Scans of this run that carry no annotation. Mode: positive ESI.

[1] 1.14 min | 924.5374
924.544:12 922.538:100 790.438:8 391.800:5

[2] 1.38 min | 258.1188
242.069:10 236.100:13 236.076:10 229.195:9 219.221:6 216.101:11 215.046:7 213.113:7 213.084:8 200.151:12 199.063:7 198.081:9 197.068:41 197.018:7 196.248:8 184.130:7 183.170:9 181.059:7 181.038:7 180.056:5 179.046:100 178.070:6 170.011:8 153.051:6 151.036:7 147.158:6 141.171:7 137.024:13 135.029:37 114.117:9 102.015:10 101.023:10

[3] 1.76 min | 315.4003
313.383:100 309.303:24 294.857:27 292.092:23 274.081:23 270.976:24 259.149:26 257.105:26 257.067:26 255.305:25 254.152:39 241.119:83 237.070:37 236.177:30 223.251:23 202.157:24 200.164:37 193.044:44 181.083:25 179.049:38 176.140:34 168.156:23 163.064:33 151.036:29 149.144:24 145.065:31 143.071:35 137.175:28 137.049:27 135.051:24 101.059:32

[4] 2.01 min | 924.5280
924.524:14 922.523:100 790.424:8 679.441:5 678.353:6 455.195:4

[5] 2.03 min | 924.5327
924.528:9 922.526:100 863.350:4 791.435:7 790.417:18 774.787:4 679.378:6 678.355:8 677.807:5 511.073:5 474.194:4 373.386:4

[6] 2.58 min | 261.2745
259.298:57 259.151:100 257.835:51 248.076:54 243.218:54 239.087:51 229.169:49 221.139:62 221.103:60 220.137:64 219.130:100 204.989:56 204.133:79 202.957:49 198.986:60 195.103:77 189.188:52 189.122:51 189.051:62 187.095:60 185.136:53 185.019:61 183.132:52 183.067:62 182.970:48 181.012:93 178.975:64 172.127:60 164.022:55 163.981:64 162.999:90 149.002:59 136.973:51 130.108:71 128.083:48 101.966:52

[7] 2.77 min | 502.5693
502.565:100 500.548:69 487.560:11 486.562:31 485.554:9 485.515:9 484.542:23 472.534:9 468.538:16 467.521:8 465.498:8 440.533:9 391.435:9 389.423:8 388.409:8 379.444:10 355.390:8 352.345:8 343.387:9 342.379:14 340.391:9 339.385:8 328.363:11 325.368:9 312.321:9 305.324:9 297.332:8 296.332:9 258.270:7 255.251:8 241.259:9 241.227:8 236.235:9 227.241:23 147.146:8 114.116:7

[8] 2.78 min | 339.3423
339.338:23 337.387:12 337.343:18 322.322:13 321.356:15 321.318:25 317.745:16 300.940:12 299.719:10 293.232:18 275.252:10 275.209:16 261.227:26 251.183:10 238.230:10 229.189:10 227.230:21 226.231:100 224.284:11 209.217:10 208.208:54 191.186:11 186.184:10 184.194:12 180.124:32 176.169:10 167.148:16 166.138:44 153.103:10 139.134:10 138.129:44 118.128:10 114.116:14 110.120:10 110.095:12 75.895:11

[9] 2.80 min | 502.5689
502.568:100 500.555:39 488.550:12 486.565:24 485.553:14 485.535:18 484.548:36 475.560:12 474.552:11 470.523:11 469.529:11 468.550:14 442.517:10 426.482:14 398.457:11 397.466:14 389.422:11 383.413:11 353.367:14 343.383:11 342.398:10 323.359:11 285.323:10 285.282:10 270.299:11 258.309:9 258.250:10 257.269:10 256.255:10 255.282:9 243.288:10 227.241:17 209.215:10 199.232:13 198.221:10 183.205:13

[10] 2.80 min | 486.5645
486.565:100 484.547:71 470.548:26 470.537:44 468.546:24 458.553:16 455.526:14 453.491:17 424.459:15 413.464:14 408.482:19 383.444:17 381.468:17 375.426:16 374.426:15 354.386:14 352.370:16 351.403:16 327.373:16 324.360:14 322.373:17 305.382:14 270.281:28 269.278:54 267.301:23 243.245:15 240.232:15 227.243:24 225.223:14 210.224:14 204.179:20 199.233:18 198.224:22 187.185:24 175.181:14 170.195:14

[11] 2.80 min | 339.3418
339.341:25 322.324:10 321.323:37 293.240:6 281.263:5 279.251:17 275.270:6 275.210:13 264.306:5 264.254:6 263.207:6 262.228:8 261.231:18 256.142:7 253.217:5 243.235:6 237.219:5 227.235:17 226.232:100 209.209:7 208.211:39 196.169:5 184.201:8 184.164:8 182.186:6 178.145:6 167.197:5 166.141:35 156.150:12 155.200:7 149.120:6 148.167:6 142.124:7 138.131:40 114.119:7 110.119:20

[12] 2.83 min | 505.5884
505.584:19 503.613:100 502.607:39 486.578:14 486.561:15 485.589:33 484.581:19 467.739:14 452.541:15 401.470:19 391.471:14 381.433:18 369.368:14 355.426:18 355.398:20 350.408:20 344.409:16 338.301:14 305.763:16 287.323:22 269.307:19 251.262:22 249.258:14 245.256:14 240.256:20 235.253:15 222.235:24 221.270:17 205.194:23 204.199:15 193.224:17 187.213:23 179.080:14 176.188:16 167.217:14 81.984:15

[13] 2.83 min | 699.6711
666.766:8 544.977:8 543.638:13 517.512:7 471.478:8 433.427:8 405.426:7 397.797:8 391.394:10 375.390:48 365.396:9 363.415:10 363.318:10 362.370:33 361.369:100 361.297:8 359.368:9 347.340:12 346.291:8 344.346:8 341.295:7 324.262:10 321.345:8 317.348:8 315.295:9 307.764:8 265.307:8 262.242:8 261.312:7 248.247:19 243.154:9 241.237:7 240.150:7 204.231:11 204.152:8 178.123:7

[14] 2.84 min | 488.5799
486.656:100 471.653:18 422.178:17 384.469:17 358.443:15 338.421:18 303.844:16 297.344:20 293.294:17 271.309:38 269.323:20 258.316:24 257.319:24 242.295:17 240.282:20 235.298:18 233.265:18 231.249:18 227.286:54 226.271:24 212.261:19 201.254:19 197.252:18 185.205:16 184.239:15 174.186:26 161.197:15 160.157:15

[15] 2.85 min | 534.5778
517.697:77 506.601:100 504.574:54 502.665:58 497.571:47 485.677:53 480.571:46 475.583:62 468.562:64 438.518:52 422.486:49 422.407:44 414.995:46 408.451:58 361.406:59 358.365:48 353.431:79 339.841:56 334.411:53 329.924:51 325.364:45 302.298:47 269.329:60 259.299:69 246.300:50 211.254:61 167.165:44 160.193:47 135.166:47

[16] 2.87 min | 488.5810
485.587:27 471.570:38 470.577:100 394.456:27 391.483:28 384.457:27 383.447:47 373.456:77 371.418:34 357.442:40 356.436:29 352.410:29 338.408:47 337.410:28 314.379:48 310.367:30 309.372:44 308.374:33 307.373:28 285.305:26 270.316:30 269.306:50 259.279:34 255.283:31 244.245:24 239.273:26 237.267:25 225.249:53 216.272:33 204.199:38 199.251:37 188.193:26 170.202:57 150.174:26

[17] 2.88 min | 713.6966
377.405:5 376.401:19 375.397:100 361.372:12 344.352:5 343.351:9 262.274:6

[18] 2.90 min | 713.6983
377.385:4 376.381:22 375.378:100 361.353:8 343.332:13 287.235:4 262.261:5

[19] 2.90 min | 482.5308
480.525:38 480.484:23 468.569:64 466.553:39 453.510:25 452.553:25 448.523:22 426.503:25 426.465:23 423.366:30 384.432:24 383.430:29 379.462:40 373.432:41 356.398:42 339.407:33 324.363:23 314.371:36 309.371:27 307.377:23 269.291:100 264.327:25 254.189:25 251.228:26 244.270:23 239.259:30 238.281:23 230.219:23 227.254:33 224.213:24 213.232:26 203.202:22 201.223:26 199.238:34 198.233:40 179.201:23

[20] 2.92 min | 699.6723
697.747:5 670.828:7 613.640:5 576.071:6 575.431:5 543.669:6 464.491:5 456.432:5 451.945:6 444.546:6 439.478:5 411.826:5 401.481:5 388.166:5 376.401:18 375.399:38 365.362:5 363.395:6 362.376:25 361.375:100 357.331:5 351.430:5 351.363:6 349.339:5 340.423:5 317.278:5 315.306:5 312.332:5 280.285:10 262.276:5 249.254:6 206.177:5 204.235:14 166.156:5 140.131:5 128.159:5

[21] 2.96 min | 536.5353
534.625:23 534.577:22 508.566:27 507.544:34 506.556:57 504.536:92 500.606:35 499.021:19 480.542:27 478.536:37 441.386:19 437.494:22 423.444:36 421.433:100 420.436:34 418.421:20 410.429:20 408.411:31 394.420:32 389.395:25 375.393:27 372.390:34 356.089:20 347.358:34 337.406:27 329.394:32 291.296:19 280.295:18 280.265:18 263.256:20 253.297:20 238.224:21 232.254:19 230.251:20 214.244:19 156.167:19

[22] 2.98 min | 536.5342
534.996:13 534.636:25 533.644:13 529.088:13 518.627:15 518.566:21 517.613:20 516.611:16 508.582:23 506.566:19 505.549:28 504.544:100 500.605:24 499.582:23 479.512:14 462.501:15 457.994:14 449.487:12 448.481:14 446.499:14 439.507:15 437.513:13 429.514:13 422.451:25 421.439:79 418.468:13 413.085:15 408.418:16 406.406:18 347.372:24 322.324:25 310.774:12 309.326:13 281.277:18 277.263:13 269.329:15

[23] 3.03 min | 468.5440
466.519:9 454.539:12 453.523:9 452.556:25 452.517:30 450.530:10 442.534:10 436.509:10 424.507:11 412.470:15 408.471:11 383.473:10 365.440:11 357.420:10 353.370:12 352.405:8 352.372:8 350.354:10 337.388:9 316.347:9 310.386:31 298.336:8 267.314:10 267.288:9 266.285:8 257.313:9 252.274:9 239.260:8 238.278:8 228.252:23 227.251:100 211.246:10 210.243:9 176.196:8 174.179:9 165.187:9

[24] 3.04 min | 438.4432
435.493:66 424.826:54 411.449:63 410.460:40 409.493:86 409.455:41 403.901:44 392.453:44 366.906:44 365.360:41 359.405:68 341.351:40 327.395:62 323.368:47 323.317:47 321.339:39 316.357:41 297.790:47 288.316:40 286.337:39 278.304:40 275.255:40 269.289:100 265.248:41 255.312:44 239.186:44 211.121:41 210.241:39 199.241:39 198.223:41 195.203:39 187.199:59 173.164:42 167.214:38 155.194:39 141.081:49

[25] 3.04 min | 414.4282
412.473:54 390.445:46 384.456:72 383.442:48 367.303:51 366.434:100 365.434:47 354.431:67 339.376:62 339.145:50 331.837:59 325.789:46 321.875:73 309.367:53 299.317:48 285.320:55 282.333:46 268.320:63 267.307:51 262.262:48 259.247:69 253.189:45 245.225:46 238.242:53 228.255:86 226.277:45 209.186:44 185.192:48 173.172:48 162.106:51 160.066:44 152.164:48 150.182:45 135.051:45 132.169:52 131.155:45

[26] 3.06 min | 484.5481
482.569:77 467.569:45 466.566:75 427.512:52 426.508:88 409.495:49 408.485:47 400.472:36 384.433:36 373.446:62 369.435:60 368.428:59 352.420:50 337.408:38 327.407:38 326.405:39 318.343:51 311.367:43 309.387:36 279.330:45 269.331:53 268.290:37 267.277:39 266.301:46 253.290:100 251.315:37 251.272:58 243.264:71 241.283:40 227.261:75 225.278:35 225.241:42 213.238:51 205.262:46

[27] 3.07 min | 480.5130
452.545:53 448.486:57 426.501:80 411.925:46 408.479:86 397.425:46 365.448:59 354.403:50 351.403:65 343.339:66 334.388:49 316.369:65 311.368:64 308.380:45 294.353:58 293.344:65 289.279:54 285.258:46 284.328:49 281.337:94 268.293:48 267.320:60 258.765:45 255.272:46 254.302:76 253.263:56 247.741:50 241.860:48 239.273:79 237.252:100 222.259:83 217.230:46 205.261:69 200.248:48 185.216:48 175.183:69

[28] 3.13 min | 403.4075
401.464:98 401.408:40 386.449:29 380.945:37 362.356:53 361.911:31 361.351:100 357.394:40 348.831:37 345.867:32 345.390:31 343.423:43 343.337:72 343.267:29 335.360:36 335.288:35 329.298:31 320.794:28 286.266:36 283.233:31 271.302:32 264.264:34 253.233:32 226.270:28 223.893:28 218.219:28 209.209:28 206.203:30 173.196:28 155.169:33 142.133:29 136.117:31 135.105:28 131.162:31 121.137:30 115.129:29

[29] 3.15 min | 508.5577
506.596:100 506.543:8 490.592:15 482.509:7 476.568:9 474.546:7 470.564:6 450.532:11 441.811:6 433.484:6 432.510:6 420.490:7 415.465:7 411.447:9 393.468:14 378.428:13 361.440:6 355.385:6 353.332:10 351.386:10 350.422:6 340.845:7 340.380:7 339.404:7 321.383:7 306.380:7 298.301:7 254.201:6 191.209:11 190.210:20 164.211:7 162.195:12 161.166:6 160.185:6 149.192:6 145.150:6

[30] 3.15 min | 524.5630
522.626:56 522.597:100 521.654:50 518.065:23 507.596:26 506.601:27 504.581:33 493.577:25 492.572:34 490.548:23 467.533:23 447.515:33 443.498:24 423.514:44 407.458:27 406.729:23 405.470:23 394.438:22 392.424:40 391.440:34 390.471:33 380.461:48 364.344:22 351.352:22 343.396:24 332.785:25 331.374:25 330.371:22 325.305:23 316.298:27 312.370:29 307.368:23 243.271:22 200.941:48 191.203:22 190.230:22

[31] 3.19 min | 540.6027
538.640:60 538.608:69 501.322:40 488.571:50 480.541:32 444.517:100 427.501:49 424.754:31 416.475:33 413.485:31 405.904:34 405.423:31 385.442:34 375.421:37 362.383:33 356.373:35 344.367:72 343.358:49 342.398:39 342.344:36 332.361:31 329.331:39 319.343:32 318.330:41 314.341:31 305.376:32 293.298:49 290.282:40 282.771:33 278.819:40 273.296:30 269.298:30 254.101:35 223.282:37 193.223:31 150.193:32

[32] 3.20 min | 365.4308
363.427:100 355.378:25 346.709:34 345.399:24 341.839:27 319.379:25 319.344:29 315.281:23 301.907:26 300.339:25 288.802:28 284.274:26 277.746:29 265.335:24 265.266:30 261.295:24 260.755:29 257.257:32 256.278:34 253.147:23 249.751:36 237.170:25 223.217:25 209.237:26 207.264:26 206.188:32 204.229:31 195.219:28 189.224:26 181.057:32 163.065:23 162.184:28 155.201:31 149.026:24 138.179:32 112.139:30

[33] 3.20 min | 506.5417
504.540:68 503.549:53 491.561:63 490.540:55 486.572:45 485.556:65 476.528:52 473.456:47 450.506:51 432.927:42 432.513:57 408.498:43 403.907:43 400.133:44 398.431:42 394.445:49 393.438:100 391.448:48 389.402:42 389.327:43 383.464:47 378.397:63 373.364:41 359.321:46 323.794:41 306.317:41 298.266:45 294.347:46 294.321:41 290.275:50 278.327:43 240.267:48 236.230:43 194.153:43 166.175:43 149.823:41

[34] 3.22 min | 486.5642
486.558:74 484.551:53 469.546:22 468.543:75 466.566:11 466.531:14 459.560:67 458.553:100 456.536:16 452.539:20 450.520:16 441.524:29 440.533:45 434.518:16 426.479:22 425.475:34 423.499:11 410.469:23 408.458:11 407.456:41 397.465:12 386.462:19 386.433:14 384.442:27 382.463:13 380.447:16 379.446:32 371.419:13 370.415:21 369.454:14 367.443:19 353.413:15 240.258:11 228.247:13 214.225:11 213.217:20

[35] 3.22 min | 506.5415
506.540:100 504.516:8 490.538:6 488.523:8 477.575:6 476.526:15 474.507:6 470.012:6 448.457:8 422.408:6 417.378:8 412.462:5 393.420:12 391.409:7 390.384:7 378.390:8 376.374:9 366.355:5 362.344:8 352.861:7 337.390:6 321.300:7 311.259:5 305.312:5 305.260:6 303.212:5 279.221:6 273.323:6 270.223:6 269.315:6 226.177:6 216.247:6 208.175:6 167.210:5 147.124:6 140.116:6

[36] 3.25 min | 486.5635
486.565:71 484.552:53 469.549:39 468.544:50 460.560:17 459.559:34 458.557:100 456.545:18 452.544:37 442.519:19 441.534:23 440.536:46 434.519:20 426.483:29 425.477:55 423.500:19 410.471:19 407.457:42 385.456:29 384.441:58 379.447:61 370.420:45 369.453:18 367.440:43 365.417:18 343.401:21 310.365:19 309.364:18 283.339:22 270.319:43 269.313:22 238.240:20 227.245:23 223.245:20 214.225:18 213.219:18

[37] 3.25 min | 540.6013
540.605:100 538.579:14 506.536:17 480.772:9 480.501:15 476.514:10 470.495:9 445.489:10 426.879:12 410.401:10 408.432:9 407.464:9 370.862:12 349.306:10 343.381:9 319.360:9 312.769:10 310.369:9 307.351:10 304.320:12 303.335:9 294.271:9 266.272:12 259.307:9 243.249:11 239.256:9 237.247:9 228.227:9 228.182:11 217.093:9 203.238:10 193.224:9 189.199:9 167.172:10 139.061:9 114.122:14

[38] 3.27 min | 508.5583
506.532:100 490.535:12 477.505:5 476.499:14 474.497:7 450.475:10 448.457:5 420.445:6 419.436:4 393.410:17 391.392:5 362.365:5

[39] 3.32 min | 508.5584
506.510:100 491.517:15 490.506:16 477.488:19 476.482:50 475.473:16 474.465:17 460.444:8 448.441:15 447.459:7 446.455:8 426.917:7 417.438:8 409.395:8 406.418:7 405.400:14 402.416:7 394.391:13 393.386:15 392.389:15 391.378:10 378.360:9 376.342:9 373.408:9 365.335:8 351.366:7 333.323:9 276.216:9 250.227:10 249.221:10 245.225:7 223.242:8 214.207:7 205.222:7 196.185:8 183.206:9

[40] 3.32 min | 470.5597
468.514:9 455.482:10 454.486:24 453.496:27 452.504:14 450.484:11 443.527:25 442.521:57 425.505:12 411.467:9 410.438:18 409.441:10 379.418:11 369.429:10 366.438:66 366.390:17 365.433:100 353.395:9 351.410:13 339.368:9 335.373:10 322.341:9 321.348:9 312.364:13 311.362:50 309.344:10 271.263:9 255.270:23 253.256:10 243.235:9 241.255:8 227.227:20 225.214:11 215.217:14 213.205:15 145.147:8

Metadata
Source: Cyanobacteria
Acquired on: maXis
Preparation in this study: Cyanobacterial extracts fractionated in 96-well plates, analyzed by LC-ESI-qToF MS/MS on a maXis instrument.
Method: LC-ESI-qToF MS/MS, maXis
Data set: Cyanobacteria
MassIVE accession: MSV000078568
